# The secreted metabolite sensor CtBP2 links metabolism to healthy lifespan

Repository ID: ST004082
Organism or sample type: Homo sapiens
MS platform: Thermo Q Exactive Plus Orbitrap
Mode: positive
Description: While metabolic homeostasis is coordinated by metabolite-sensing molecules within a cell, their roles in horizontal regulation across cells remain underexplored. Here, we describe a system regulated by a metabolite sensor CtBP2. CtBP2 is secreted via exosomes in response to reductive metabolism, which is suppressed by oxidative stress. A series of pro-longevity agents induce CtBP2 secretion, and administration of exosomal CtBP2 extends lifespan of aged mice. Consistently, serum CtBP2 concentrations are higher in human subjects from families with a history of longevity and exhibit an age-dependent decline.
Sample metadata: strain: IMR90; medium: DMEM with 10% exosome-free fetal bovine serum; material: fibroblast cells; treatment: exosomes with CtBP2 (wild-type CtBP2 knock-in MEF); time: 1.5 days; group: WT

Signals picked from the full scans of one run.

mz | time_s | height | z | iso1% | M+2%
89.023 | 1125 | 2.2e5 | 1 | 4 | -
322.076 | 1125 | 2.4e6 | 1 | 12 | 2
135.029 | 1125 | 2.1e5 | 1 | 5 | -
89.023 | 1127 | 2.4e5 | 1 | 3 | 1
132.077 | 1127 | 7.6e5 | - | - | -
130.050 | 1128 | 3.9e5 | - | - | -
132.076 | 1129 | 7.6e5 | - | - | -
130.050 | 1131 | 1.7e6 | - | - | -
259.092 | 1132 | 4.0e5 | - | - | -
130.050 | 1133 | 2.6e6 | 1 | 6 | -
132.076 | 1133 | 6.1e5 | - | - | -
130.050 | 1135 | 4.0e6 | 1 | 5 | 1
130.050 | 1137 | 4.1e6 | 1 | 5 | -
259.092 | 1137 | 1.3e6 | 1 | 11 | 1
281.074 | 1137 | 1.9e5 | 1 | 10 | 1
130.050 | 1138 | 3.6e6 | - | - | -
132.077 | 1143 | 3.6e5 | - | - | -
132.077 | 1144 | 3.6e5 | - | - | -
132.076 | 1149 | 3.9e5 | - | - | -
132.077 | 1150 | 4.3e5 | - | - | -
183.086 | 1150 | 1.6e5 | - | - | -
132.077 | 1152 | 5.8e5 | - | - | -
183.086 | 1155 | 1.6e5 | - | - | -
132.077 | 1157 | 7.2e5 | - | - | -
132.077 | 1164 | 8.6e5 | - | - | -
132.077 | 1168 | 8.0e5 | - | - | -
183.086 | 1170 | 1.7e5 | 1 | 6 | -
132.077 | 1174 | 5.7e5 | - | - | -
193.034 | 1178 | 6.0e5 | - | - | -
147.029 | 1178 | 5.1e5 | - | - | -
129.018 | 1178 | 3.8e5 | - | - | -
175.023 | 1179 | 3.1e5 | - | - | -
147.029 | 1180 | 7.8e5 | - | - | -
175.023 | 1182 | 4.7e5 | 1 | 6 | 1
210.061 | 1182 | 1.1e6 | 1 | 7 | 1
193.034 | 1183 | 1.3e6 | 1 | 7 | 2
147.029 | 1183 | 9.7e5 | 1 | 5 | 1
129.018 | 1183 | 4.6e5 | 1 | 6 | 1
385.060 | 1183 | 4.3e5 | 1 | 13 | 3
139.002 | 1183 | 2.9e5 | - | - | -
157.013 | 1183 | 2.8e5 | 1 | 6 | -
407.043 | 1183 | 1.8e5 | 1 | 15 | 3
132.077 | 1185 | 5.7e5 | - | - | -
129.018 | 1185 | 4.5e5 | - | - | -
132.077 | 1188 | 6.6e5 | - | - | -
132.077 | 1191 | 6.9e5 | - | - | -
132.077 | 1196 | 7.0e5 | - | - | -
132.077 | 1198 | 7.6e5 | - | - | -
132.077 | 1202 | 8.1e5 | - | - | -
310.113 | 1204 | 3.8e5 | 1 | 12 | 2
132.077 | 1207 | 8.7e5 | - | - | -
132.077 | 1210 | 8.9e5 | 1 | 0 | 1
132.077 | 1214 | 9.7e5 | - | - | -
132.077 | 1219 | 9.9e5 | - | - | -
132.077 | 1220 | 9.6e5 | - | - | -
132.077 | 1227 | 9.1e5 | 1 | 0 | -
212.043 | 1228 | 7.7e5 | - | - | -
212.043 | 1232 | 2.2e6 | - | - | -
212.043 | 1234 | 2.7e6 | 1 | 0 | 1
423.078 | 1235 | 2.8e5 | 1 | 8 | 2
